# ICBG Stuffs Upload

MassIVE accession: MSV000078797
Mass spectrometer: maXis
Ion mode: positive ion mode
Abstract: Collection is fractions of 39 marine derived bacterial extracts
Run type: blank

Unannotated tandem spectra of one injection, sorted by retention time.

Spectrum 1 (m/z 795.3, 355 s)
- 5-20%: 98.0, 100.0, 231.9, 285.6, 322.9, 411.2, 412.5, 476.8, 570.7, 577.2, 594.7, 634.9
- 20-100%: 409.2, 410.2

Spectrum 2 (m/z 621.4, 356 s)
- 5-20%: 199.1, 363.4, 409.0, 409.2, 410.0, 507.3, 515.7, 521.8, 543.8, 545.4, 566.8, 585.4
- 20-100%: 409.2, 621.4

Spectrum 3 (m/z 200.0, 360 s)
- 20-100%: 118.8, 122.9, 136.0, 138.9, 141.0, 149.0, 153.0, 157.0, 158.0, 159.0, 171.0, 175.0, 177.0, 193.0

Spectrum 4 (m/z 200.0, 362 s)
- 5-20%: 84.9, 98.0, 101.7, 104.7, 123.0, 134.9, 141.0, 176.0, 177.0, 177.0
- 20-100%: 139.0, 157.0, 159.0, 175.0

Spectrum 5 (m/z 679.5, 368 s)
- 20-100%: 123.6, 200.9, 379.1, 388.3, 394.2, 407.0, 411.2, 477.2, 480.3, 570.5, 620.8, 677.4, 677.5, 679.5

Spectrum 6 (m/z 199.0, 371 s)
- 20-100%: 57.5, 64.7, 122.2, 137.0, 139.0, 139.9, 140.0, 140.8, 141.0, 157.0, 159.0, 161.1, 175.0, 177.0

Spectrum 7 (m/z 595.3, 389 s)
- 20-100%: 64.2, 249.1, 251.1, 281.8, 296.1, 322.2, 343.2, 361.2, 362.2, 405.3, 464.8, 504.8, 509.2, 595.3

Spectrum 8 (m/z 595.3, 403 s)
- 5-20%: 236.1, 274.1, 362.2, 502.8, 558.2
- 20-100%: 360.9, 406.3, 422.0, 452.8, 460.8, 509.2, 525.3, 564.7, 595.2

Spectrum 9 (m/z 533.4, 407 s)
- 20-100%: 115.0, 233.1, 251.1, 292.9, 294.9, 303.1, 354.9, 422.9, 447.3, 458.3, 522.9, 531.3, 531.3, 533.4

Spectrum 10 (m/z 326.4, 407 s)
- 5-20%: 105.0, 109.1, 136.6
- 20-100%: 135.0, 153.9, 183.1, 186.2, 201.9, 207.1, 264.9, 307.3, 326.0, 326.2, 326.4

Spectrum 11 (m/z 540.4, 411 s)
- 5-20%: 69.1, 70.5, 111.3, 165.4, 191.0, 253.1, 341.8, 507.3
- 20-100%: 102.1, 123.1, 283.3, 284.3, 340.3, 341.3

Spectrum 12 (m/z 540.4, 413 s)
- 20-100%: 67.2, 98.6, 115.4, 122.6, 123.1, 128.1, 201.0, 283.3, 283.3, 284.3, 340.3, 374.8, 514.8, 540.4

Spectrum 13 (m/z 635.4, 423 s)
- 20-100%: 149.3, 159.0, 193.1, 226.9, 229.0, 231.0, 266.1, 294.2, 295.2, 312.2, 349.2, 460.8, 474.8, 635.4

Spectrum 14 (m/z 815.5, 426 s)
- 5-20%: 134.0, 241.1, 301.1, 327.1, 500.3, 550.8, 587.3, 590.8, 603.8, 614.7, 631.4, 752.9, 803.9
- 20-100%: 815.5

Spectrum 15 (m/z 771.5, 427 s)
- 5-20%: 50.3, 110.0, 163.1, 201.1, 287.1, 361.3, 370.9, 427.2, 435.3, 495.3, 527.3, 769.4, 769.5
- 20-100%: 771.5

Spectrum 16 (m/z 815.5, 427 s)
- 20-100%: 90.5, 117.1, 226.9, 271.0, 317.2, 394.9, 421.2, 433.3, 502.9, 521.8, 562.3, 640.7, 815.5, 815.6

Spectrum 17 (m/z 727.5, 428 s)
- 5-20%: 147.3, 199.1, 231.1, 275.6, 288.2, 296.2, 390.8, 414.9, 447.4, 501.9, 550.8, 727.6
- 20-100%: 641.4, 727.5

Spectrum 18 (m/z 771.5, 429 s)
- 20-100%: 226.9, 243.1, 284.2, 315.2, 376.0, 401.2, 434.3, 434.9, 444.3, 445.4, 499.3, 560.8, 769.0, 771.5

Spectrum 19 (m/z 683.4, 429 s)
- 5-20%: 139.1, 207.1, 215.1, 271.2, 293.2, 382.5, 495.3, 597.3, 607.4, 625.3, 680.6, 683.6
- 20-100%: 112.6, 683.4

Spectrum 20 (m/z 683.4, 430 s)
- 5-20%: 115.1, 155.1, 227.0, 243.1, 258.8, 293.9, 332.2, 435.2, 509.3, 597.4, 598.4, 683.6, 683.6
- 20-100%: 683.4

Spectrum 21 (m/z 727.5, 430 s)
- 5-20%: 127.0, 163.7, 199.1, 227.1, 262.9, 277.2, 402.3, 410.4, 463.3, 641.4, 723.2, 724.0, 727.7
- 20-100%: 727.5

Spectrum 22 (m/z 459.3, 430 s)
- 5-20%: 347.3, 397.8, 417.3
- 20-100%: 292.1, 304.9, 329.2, 347.2, 401.3, 408.7, 409.0, 443.3, 454.6, 456.9, 459.3

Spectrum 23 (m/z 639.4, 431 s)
- 5-20%: 141.0, 155.1, 567.2, 637.4, 639.5, 639.6
- 20-100%: 120.5, 127.0, 277.7, 371.2, 535.4, 586.3, 637.7, 639.4

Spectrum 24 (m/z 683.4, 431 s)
- 5-20%: 124.5, 127.1, 186.9, 245.1, 259.1, 287.1, 304.2, 320.2, 379.2, 401.2, 435.2
- 20-100%: 683.4, 683.4, 683.5

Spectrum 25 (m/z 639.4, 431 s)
- 5-20%: 111.0, 142.1, 199.1, 301.1, 301.2, 322.9, 375.2, 460.3, 555.3, 629.9, 639.3, 639.5
- 20-100%: 553.3, 639.4

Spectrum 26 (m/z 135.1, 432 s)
- 20-100%: 120.1, 121.1, 121.1

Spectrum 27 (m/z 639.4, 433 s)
- 5-20%: 159.0, 173.0, 198.3, 201.1, 287.1, 290.1, 322.9, 391.2, 415.8, 508.8, 553.3, 595.4, 639.5
- 20-100%: 639.4

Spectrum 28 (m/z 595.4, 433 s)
- 5-20%: 155.1, 177.8, 197.1, 218.1, 220.1, 227.1, 250.2, 259.1, 259.1, 273.2, 399.5, 491.3, 540.8
- 20-100%: 595.4

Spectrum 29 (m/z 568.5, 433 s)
- 20-100%: 81.7, 102.1, 119.8, 123.1, 128.1, 201.1, 229.0, 235.1, 304.5, 311.3, 311.4, 312.3, 368.4, 566.7

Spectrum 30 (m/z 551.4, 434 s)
- 5-20%: 181.1, 191.1, 284.1
- 20-100%: 71.5, 156.1, 218.1, 220.9, 294.2, 345.1, 414.2, 444.8, 465.2, 489.4, 551.4

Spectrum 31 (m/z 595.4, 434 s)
- 5-20%: 87.8, 96.9, 116.1, 126.9, 142.1, 215.1, 230.1, 243.1, 333.1, 347.2, 359.3, 509.3, 595.3
- 20-100%: 595.4

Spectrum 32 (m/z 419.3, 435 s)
- 5-20%: 89.6, 121.1, 203.0, 203.9, 240.9, 293.1, 321.2, 353.2, 361.2
- 20-100%: 90.1, 201.7, 326.9, 416.1, 419.3

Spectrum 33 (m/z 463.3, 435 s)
- 20-100%: 74.7, 125.1, 157.1, 199.1, 230.9, 231.1, 254.5, 259.0, 401.2, 419.2, 447.3, 461.4, 463.3, 463.3

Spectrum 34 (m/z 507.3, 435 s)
- 5-20%: 60.0, 239.1, 254.9, 305.2, 449.3
- 20-100%: 218.1, 247.1, 342.9, 373.3, 379.2, 421.2, 444.4, 505.3, 507.3

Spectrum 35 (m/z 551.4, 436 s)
- 0-5%: 111.0, 142.1, 157.1, 199.1
- 5-20%: 94.9, 155.1, 156.1, 199.1, 200.1, 214.1, 287.1, 465.2, 549.6
- 20-100%: 551.4

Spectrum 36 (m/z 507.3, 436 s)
- 5-20%: 110.1, 112.1, 127.1, 128.0, 155.0, 162.9, 171.1, 215.1, 340.0, 372.2, 421.2, 505.3, 507.2
- 20-100%: 507.3

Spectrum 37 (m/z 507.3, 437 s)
- 5-20%: 84.9, 88.3, 112.1, 155.1, 184.9, 187.5, 215.1, 243.1, 287.1, 382.6, 505.3
- 20-100%: 171.1, 421.2, 507.3

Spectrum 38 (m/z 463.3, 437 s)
- 5-20%: 71.0, 111.0, 155.1, 191.1, 215.1, 256.1, 284.9, 298.6, 337.2, 341.9, 377.2, 391.2, 460.8
- 20-100%: 463.3

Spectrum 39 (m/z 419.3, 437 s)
- 5-20%: 112.0, 112.6, 142.1, 148.8, 195.1, 277.1, 277.2, 280.9, 312.9, 353.2, 416.8
- 20-100%: 293.1, 333.2, 419.3

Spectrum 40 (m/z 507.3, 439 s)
- 20-100%: 127.0, 172.5, 216.6, 278.2, 345.9, 415.5, 421.2, 447.3, 483.1, 504.8, 505.3, 507.3, 507.4, 507.4

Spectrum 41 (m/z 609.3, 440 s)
- 5-20%: 135.1, 165.2, 188.5, 241.9, 267.1, 279.1, 292.9, 347.2, 414.8, 481.2, 606.4
- 20-100%: 177.1, 331.2, 609.3

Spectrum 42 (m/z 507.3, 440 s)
- 20-100%: 174.1, 253.7, 301.8, 310.8, 316.8, 335.2, 342.9, 371.2, 381.2, 398.9, 446.3, 499.9, 504.8, 507.3

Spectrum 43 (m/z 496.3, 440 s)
- 20-100%: 53.7, 159.0, 165.1, 179.1, 214.1, 249.1, 259.1, 359.1, 371.1, 389.8, 438.3, 481.2, 493.3, 496.3

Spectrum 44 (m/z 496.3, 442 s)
- 5-20%: 197.1, 220.9, 252.2, 255.9, 362.3, 490.8
- 20-100%: 159.0, 203.9, 222.9, 246.9, 263.1, 311.1, 496.3, 496.4

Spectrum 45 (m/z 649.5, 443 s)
- 20-100%: 93.1, 123.0, 150.1, 222.9, 226.9, 236.2, 237.1, 243.9, 259.2, 348.9, 350.2, 584.3, 630.7, 649.4

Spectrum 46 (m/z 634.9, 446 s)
- 5-20%: 121.1, 255.1, 277.0, 362.3, 575.4, 620.7
- 20-100%: 109.2, 159.0, 227.0, 331.9, 419.3, 564.8, 631.5, 631.9

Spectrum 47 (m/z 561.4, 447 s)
- 20-100%: 165.1, 203.1, 220.9, 262.9, 263.2, 265.1, 288.9, 331.2, 332.9, 333.2, 457.3, 497.4, 559.4, 561.4

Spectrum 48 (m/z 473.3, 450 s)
- 5-20%: 123.1, 151.1, 151.9, 203.1, 213.0, 225.8, 251.1, 289.1, 345.3, 405.2, 419.3, 473.5
- 20-100%: 473.3, 473.4

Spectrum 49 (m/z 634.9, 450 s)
- 20-100%: 55.2, 112.1, 119.4, 122.5, 133.1, 207.1, 223.1, 226.9, 248.2, 309.2, 329.2, 463.3, 503.3, 635.1

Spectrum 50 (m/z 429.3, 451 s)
- 5-20%: 151.4, 159.0, 161.0, 205.1, 244.1, 279.2, 301.1, 343.2, 347.2, 364.8, 405.2, 427.5, 429.4
- 20-100%: 429.3

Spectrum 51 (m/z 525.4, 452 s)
- 5-20%: 81.4, 83.0, 201.1, 241.0, 271.8, 330.1, 333.0, 389.2, 393.2, 404.8, 430.6, 491.4, 525.3
- 20-100%: 525.4

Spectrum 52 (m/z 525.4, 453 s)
- 5-20%: 116.1, 140.1, 184.9, 280.0, 349.2, 419.2, 476.2
- 20-100%: 105.0, 110.1, 110.5, 343.2, 357.2, 357.2, 525.4

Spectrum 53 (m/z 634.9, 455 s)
- 20-100%: 113.4, 166.4, 185.1, 225.1, 226.9, 227.0, 261.1, 293.2, 324.1, 324.8, 332.2, 371.2, 376.2, 631.7

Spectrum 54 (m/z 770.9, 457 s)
- 20-100%: 159.0, 159.0, 205.1, 227.0, 265.0, 299.1, 323.2, 362.9, 375.2, 457.3, 500.2, 645.9, 734.9, 735.5

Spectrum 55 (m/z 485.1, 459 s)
- 20-100%: 221.1, 224.1, 279.2, 294.2, 299.2, 399.2, 415.3, 449.2, 482.3, 483.2, 483.3, 483.4, 485.1, 485.1

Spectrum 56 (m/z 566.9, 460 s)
- 5-20%: 216.1, 475.3
- 20-100%: 64.5, 115.1, 159.0, 161.0, 162.1, 227.0, 337.2, 403.1, 524.3, 531.3, 532.7, 565.3

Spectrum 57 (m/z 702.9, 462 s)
- 20-100%: 90.0, 97.1, 159.0, 162.6, 195.1, 203.1, 226.9, 233.1, 337.2, 357.2, 445.8, 489.3, 700.5, 702.5

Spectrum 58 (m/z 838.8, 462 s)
- 5-20%: 131.2, 222.1, 363.9, 381.7, 431.9, 458.3, 651.7
- 20-100%: 86.3, 159.0, 227.0, 317.2, 362.9, 430.9, 557.5

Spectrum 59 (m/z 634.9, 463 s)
- 5-20%: 82.1, 205.1, 296.1, 319.2, 365.3, 521.4, 573.4, 573.5, 578.4
- 20-100%: 64.2, 196.6, 227.0, 598.4, 633.4

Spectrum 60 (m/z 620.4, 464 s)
- 20-100%: 147.1, 151.1, 169.8, 195.1, 222.1, 262.9, 264.1, 319.1, 333.2, 357.1, 367.2, 584.4, 617.4, 620.4

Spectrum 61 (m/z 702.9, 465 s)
- 5-20%: 157.4, 259.1, 293.2, 304.9, 389.2, 460.0, 667.8, 690.8, 700.5, 700.6
- 20-100%: 159.0, 227.0, 294.9, 699.6

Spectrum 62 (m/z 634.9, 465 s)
- 20-100%: 91.0, 159.0, 162.9, 165.1, 169.1, 201.0, 227.0, 228.0, 273.2, 277.1, 330.9, 387.3, 466.9, 567.2

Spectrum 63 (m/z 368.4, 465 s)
- 5-20%: 113.9, 145.4, 175.6, 188.8, 267.6, 268.4, 270.2, 368.7
- 20-100%: 74.9, 132.1, 175.0, 187.0, 351.2, 368.4

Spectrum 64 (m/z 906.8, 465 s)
- 5-20%: 135.0, 197.1, 398.2, 422.4, 470.3, 525.7, 541.4
- 20-100%: 51.4, 99.4, 227.0, 430.9, 475.3, 503.0, 600.9

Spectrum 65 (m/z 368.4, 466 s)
- 0-5%: 69.9
- 5-20%: 143.9, 175.0, 234.5, 243.0, 245.2, 272.2, 347.0, 348.5, 349.2
- 20-100%: 284.6, 368.4

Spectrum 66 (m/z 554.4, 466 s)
- 20-100%: 147.1, 273.2, 315.9, 321.2, 329.2, 341.2, 364.8, 370.9, 412.8, 551.4, 551.6, 551.8, 552.4, 554.4

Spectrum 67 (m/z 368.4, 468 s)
- 5-20%: 62.6, 63.8, 77.9, 91.7, 99.7, 204.2, 243.0, 294.1, 302.9, 315.2, 327.4, 368.5
- 20-100%: 122.1, 368.4

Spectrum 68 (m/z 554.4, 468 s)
- 5-20%: 118.0, 159.0, 162.9, 165.1, 240.9, 313.2, 315.2, 337.2, 499.3, 542.9
- 20-100%: 233.2, 389.3, 552.3, 554.4

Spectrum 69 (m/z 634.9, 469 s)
- 20-100%: 85.4, 150.5, 151.1, 159.0, 161.0, 227.0, 227.0, 229.0, 261.2, 275.2, 371.2, 372.2, 506.4, 568.7

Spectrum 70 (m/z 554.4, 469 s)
- 20-100%: 134.4, 174.9, 179.1, 204.6, 227.0, 311.6, 335.2, 364.8, 381.2, 456.2, 523.3, 533.3, 554.3, 554.4

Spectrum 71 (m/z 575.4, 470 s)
- 20-100%: 96.5, 222.8, 249.2, 263.1, 287.1, 303.2, 307.2, 371.1, 447.3, 469.3, 527.4, 542.8, 572.8, 575.4

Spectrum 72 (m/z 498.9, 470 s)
- 20-100%: 55.4, 109.7, 159.0, 160.0, 162.0, 184.9, 221.9, 227.0, 243.7, 283.1, 326.3, 337.2, 496.8, 498.8

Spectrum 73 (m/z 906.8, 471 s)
- 5-20%: 52.6, 120.6, 321.0, 359.2, 887.5
- 20-100%: 227.0, 229.0, 294.9, 362.9, 498.9, 507.3, 590.9, 597.7, 903.6

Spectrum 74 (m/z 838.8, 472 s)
- 20-100%: 65.5, 159.0, 180.0, 226.9, 227.3, 245.1, 263.2, 362.9, 389.4, 485.4, 503.3, 544.8, 567.4, 628.8

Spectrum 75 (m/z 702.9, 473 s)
- 5-20%: 193.1, 221.7, 395.3, 519.4, 699.4, 699.5
- 20-100%: 70.9, 135.0, 159.0, 226.9, 362.9, 363.9, 430.3, 512.8

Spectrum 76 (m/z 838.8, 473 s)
- 5-20%: 135.0, 220.2, 271.0, 275.1, 277.2, 475.3, 626.9, 838.7, 839.2
- 20-100%: 159.0, 227.0, 294.9, 362.9, 430.9

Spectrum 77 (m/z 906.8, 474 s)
- 20-100%: 159.0, 227.0, 299.5, 330.2, 347.2, 351.1, 362.9, 363.9, 389.2, 430.9, 543.4, 811.5, 864.6, 876.1

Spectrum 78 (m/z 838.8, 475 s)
- 20-100%: 149.9, 159.0, 172.1, 227.0, 261.5, 291.2, 304.2, 362.9, 402.9, 430.9, 431.3, 498.9, 514.8, 810.0

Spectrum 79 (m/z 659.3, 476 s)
- 5-20%: 125.1, 126.8, 176.0, 225.5, 252.9, 291.2, 305.9, 391.2, 406.9, 519.2, 525.7, 559.4, 571.4
- 20-100%: 659.3

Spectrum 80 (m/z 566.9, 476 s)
- 5-20%: 48.3, 106.0, 123.1, 158.4, 161.0, 215.1, 228.0, 344.8, 429.3, 475.9, 563.4
- 20-100%: 92.0, 159.0, 227.0

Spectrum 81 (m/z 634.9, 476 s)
- 5-20%: 117.1, 159.0, 227.0, 394.1, 469.1, 482.6, 525.2, 526.2, 582.2
- 20-100%: 147.1, 226.9, 337.0, 393.1, 581.2

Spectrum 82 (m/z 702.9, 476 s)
- 0-5%: 109.1, 272.2, 362.9, 373.3
- 5-20%: 159.0, 229.0, 498.0, 658.6, 661.4, 700.4
- 20-100%: 227.0, 659.3, 660.3, 661.3

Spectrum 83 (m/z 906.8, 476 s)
- 5-20%: 237.2
- 20-100%: 135.1, 159.0, 181.4, 193.1, 227.0, 234.7, 275.1, 294.9, 362.9, 430.9, 659.3, 761.5, 903.2

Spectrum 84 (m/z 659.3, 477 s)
- 0-5%: 159.0, 230.9, 242.6, 338.0, 402.9, 448.0, 520.6, 582.3, 608.0, 648.0, 659.4, 659.5
- 5-20%: 391.2
- 20-100%: 659.3

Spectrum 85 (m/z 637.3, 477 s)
- 5-20%: 159.0, 239.0, 338.0, 394.1, 469.1, 526.2, 583.2, 637.3
- 20-100%: 147.1, 337.0, 393.1, 525.2, 581.2, 582.2

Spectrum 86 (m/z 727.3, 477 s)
- 0-5%: 253.9, 386.4, 409.3, 472.3, 677.3
- 5-20%: 123.1, 160.0, 661.3, 663.4, 685.4, 725.7, 727.7
- 20-100%: 659.3, 660.3

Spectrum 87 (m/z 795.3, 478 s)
- 5-20%: 123.1, 252.9, 321.2, 365.9, 439.3, 473.9, 529.2, 661.3, 662.3, 727.4, 793.5, 795.5
- 20-100%: 659.3, 660.3

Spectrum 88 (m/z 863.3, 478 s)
- 20-100%: 91.0, 135.1, 159.0, 160.0, 190.8, 227.0, 227.1, 308.9, 388.9, 573.5, 659.3, 659.4, 660.3, 688.2

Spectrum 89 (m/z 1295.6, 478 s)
- 5-20%: 159.0, 226.9, 267.4, 363.3, 566.1, 566.5, 606.5, 634.1, 661.2, 661.3, 676.4, 950.2
- 20-100%: 659.3, 660.3

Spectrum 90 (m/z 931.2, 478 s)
- 20-100%: 159.0, 186.0, 207.0, 220.9, 227.0, 293.1, 424.3, 432.9, 619.4, 659.3, 660.3, 661.3, 681.4, 728.3

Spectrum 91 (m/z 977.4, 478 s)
- 20-100%: 46.1, 126.3, 195.1, 227.0, 287.2, 311.0, 339.1, 362.9, 430.9, 523.3, 569.2, 659.3, 660.3, 843.7
